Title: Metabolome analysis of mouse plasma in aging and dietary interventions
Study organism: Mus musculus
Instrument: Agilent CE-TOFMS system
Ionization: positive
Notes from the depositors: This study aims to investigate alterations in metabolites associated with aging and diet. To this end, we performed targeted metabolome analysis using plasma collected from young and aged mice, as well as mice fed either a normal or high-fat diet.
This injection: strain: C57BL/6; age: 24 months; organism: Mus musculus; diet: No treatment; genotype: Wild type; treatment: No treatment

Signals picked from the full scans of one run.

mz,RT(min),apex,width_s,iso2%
116.996,12.33,4.6e3,5,-
67.526,12.33,2.3e3,11,-
67.418,12.35,2.3e3,6,-
66.653,12.36,4.5e3,9,-
97.172,12.37,5.4e3,29,-
93.052,12.37,4.3e3,19,-
97.202,12.37,3.3e3,3,-
487.365,12.37,3.0e3,7,-
83.149,12.37,2.9e3,6,-
297.245,12.37,2.5e3,45,-
66.969,12.38,3.2e3,5,-
146.119,12.39,3.7e3,4,-
487.358,12.40,3.0e3,25,-
64.022,12.40,2.6e3,5,-
223.102,12.40,2.3e3,41,-
116.986,12.42,4.2e3,5,-
66.936,12.42,3.3e3,8,-
129.029,12.43,9.8e3,8,-
101.013,12.43,2.3e3,10,-
148.098,12.44,6.0e3,4,-
183.211,12.46,2.3e3,19,-
65.916,12.47,9.9e3,6,-
66.582,12.47,4.6e3,5,-
107.069,12.48,3.6e3,9,-
67.167,12.48,3.4e3,9,-
67.195,12.48,3.0e3,5,-
64.975,12.48,2.7e3,5,-
64.895,12.48,2.3e3,6,-
64.018,12.49,3.1e3,81,-
66.955,12.50,3.2e3,9,-
67.445,12.50,2.5e3,4,-
165.014,12.52,2.9e3,7,-
65.968,12.54,9.2e3,13,-
101.012,12.54,2.8e3,5,-
116.996,12.56,5.1e3,21,-
93.051,12.56,4.9e3,43,-
66.484,12.57,5.5e3,9,-
107.073,12.57,3.4e3,31,-
66.168,12.59,1.3e4,7,-
118.061,12.60,2.5e3,4,-
51.106,12.60,2.3e3,43,-
67.356,12.62,2.5e3,6,-
83.150,12.62,2.4e3,5,-
297.245,12.62,2.4e3,12,-
67.493,12.62,2.3e3,7,-
117.092,12.63,9.0e3,495,-
66.917,12.63,3.3e3,5,-
117.009,12.65,2.4e3,5,-
425.219,12.66,6.9e3,136,-
66.437,12.66,5.5e3,5,-
101.009,12.66,2.4e3,21,-
67.455,12.66,2.3e3,8,-
162.990,12.68,3.2e3,5,-
139.051,12.69,8.0e3,5,-
141.069,12.69,2.9e3,6,-
101.013,12.70,2.5e3,5,-
210.136,12.72,8.2e3,5,-
77.047,12.72,5.6e3,3,-
66.756,12.75,3.8e3,8,-
67.162,12.75,3.2e3,6,-
67.337,12.75,2.5e3,5,-
67.365,12.76,2.4e3,3,-
66.249,12.79,7.5e3,5,-
116.986,12.80,4.5e3,3,-
311.260,12.80,4.2e3,7,-
425.212,12.82,6.0e3,5,-
68.998,12.82,5.7e3,41,-
83.149,12.82,2.9e3,15,-
385.298,12.82,2.6e3,13,-
267.228,12.82,2.4e3,8,-
129.033,12.83,9.6e3,25,-
297.239,12.83,2.6e3,10,-
66.973,12.84,3.1e3,5,-
66.418,12.85,5.8e3,7,-
165.015,12.86,2.7e3,4,-
87.081,12.87,2.5e3,99,-
68.017,12.89,4.1e3,9,-
129.029,12.90,1.0e4,13,-
66.723,12.90,4.0e3,5,-
161.140,12.90,3.9e3,3,-
182.038,12.90,2.5e3,7,-
162.990,12.93,3.6e3,6,-
67.242,12.93,2.8e3,7,-
67.138,12.94,4.0e3,5,-
66.907,12.94,3.4e3,5,-
116.996,12.95,4.6e3,10,-
107.069,12.95,3.6e3,7,-
135.024,12.95,3.5e3,7,-
129.033,12.98,1.0e4,9,-
67.171,12.98,3.5e3,6,-
97.211,12.98,2.3e3,9,-
66.427,13.02,5.7e3,3,-
97.171,13.04,6.9e3,54,-
116.986,13.04,5.0e3,5,-
165.007,13.04,2.7e3,8,-
68.016,13.05,3.8e3,5,-
67.465,13.07,2.3e3,7,-
183.211,13.08,2.3e3,96,-
66.771,13.09,4.0e3,6,-
66.880,13.09,3.6e3,7,-
67.503,13.09,2.2e3,9,-
66.653,13.12,4.2e3,8,-
203.078,13.12,2.8e3,139,-
165.015,13.12,2.4e3,4,-
162.990,13.13,4.4e3,8,-
101.009,13.13,2.4e3,33,-
164.985,13.13,2.3e3,4,-
162.995,13.14,4.1e3,13,-
182.033,13.14,3.3e3,20,-
153.035,13.15,7.1e3,315,-
84.962,13.15,3.0e3,156,-
251.073,13.15,2.7e3,27,-
55.037,13.16,9.6e3,3,-
65.996,13.17,8.9e3,3,-
297.245,13.17,2.5e3,30,-
129.029,13.18,9.2e3,10,-
67.200,13.18,2.9e3,7,-
65.860,13.19,1.1e4,5,-
66.390,13.20,6.0e3,5,-
182.038,13.22,2.9e3,7,-
66.371,13.23,6.2e3,4,-
201.112,13.24,2.3e3,15,-
135.028,13.25,3.6e3,137,-
165.007,13.25,2.7e3,15,-
66.248,13.26,7.7e3,5,-
116.996,13.26,4.8e3,8,-
385.297,13.26,2.3e3,7,-
66.024,13.28,8.6e3,5,-
83.149,13.28,2.6e3,29,-
67.025,13.32,3.3e3,12,-
64.970,13.33,2.8e3,5,-
107.072,13.34,3.5e3,33,-
101.013,13.34,2.4e3,9,-
55.037,13.35,1.0e4,9,-
66.160,13.37,1.3e4,9,-
67.314,13.37,2.6e3,7,-
162.995,13.38,3.3e3,5,-
67.266,13.40,2.7e3,4,-
162.991,13.42,3.9e3,25,-
67.025,13.42,3.3e3,7,-
182.033,13.43,3.1e3,23,-
68.075,13.43,2.5e3,7,-
309.171,13.44,3.3e3,5,-
65.996,13.45,8.8e3,6,-
144.140,13.45,8.2e3,4,-
66.371,13.46,6.5e3,5,-
135.024,13.46,3.6e3,7,-
51.106,13.46,2.4e3,15,-
116.996,13.47,4.8e3,9,-
385.291,13.47,2.4e3,43,-
67.446,13.47,2.3e3,5,-
162.995,13.48,4.1e3,5,-
101.013,13.49,2.6e3,7,-
66.606,13.50,4.6e3,5,-
413.323,13.50,3.9e3,150,-
66.408,13.52,5.8e3,5,-
116.986,13.52,4.5e3,5,-
66.728,13.52,4.0e3,6,-
117.009,13.52,2.7e3,5,-
129.033,13.53,1.0e4,75,-
130.157,13.53,4.9e3,5,-
67.304,13.53,2.7e3,5,-
93.050,13.54,4.7e3,11,-
66.766,13.55,3.9e3,5,-
66.502,13.56,5.2e3,5,-
68.076,13.56,2.6e3,3,-
66.024,13.57,8.5e3,7,-
309.169,13.58,1.3e4,5,-
133.075,13.60,1.2e4,5,-
55.037,13.60,1.1e4,7,-
66.653,13.60,4.4e3,5,-
97.171,13.63,5.3e3,12,-
93.050,13.64,4.2e3,15,-
162.995,13.64,3.7e3,5,-
66.568,13.66,4.6e3,5,-
385.290,13.67,2.9e3,7,-
107.072,13.68,3.5e3,5,-
267.228,13.69,2.3e3,6,-
65.841,13.74,1.1e4,5,-
67.162,13.74,3.6e3,5,-
295.153,13.74,3.5e3,5,-
421.354,13.74,2.7e3,239,-
68.076,13.75,2.8e3,7,-
162.995,13.76,4.5e3,12,-
165.007,13.76,2.9e3,9,-
385.298,13.76,2.5e3,7,-
67.021,13.77,3.1e3,7,-
68.021,13.80,4.1e3,8,-
55.037,13.84,9.6e3,4,-
107.069,13.84,3.9e3,7,-
224.151,13.87,9.4e3,5,-
66.653,13.87,4.2e3,3,-
125.039,13.89,2.8e3,305,-
116.996,13.90,4.2e3,4,-
67.162,13.92,3.4e3,5,-
203.083,13.93,2.3e3,4,-
67.030,13.94,3.1e3,9,-
64.984,13.94,2.6e3,5,-
65.921,13.95,9.6e3,5,-
66.625,13.95,4.4e3,3,-
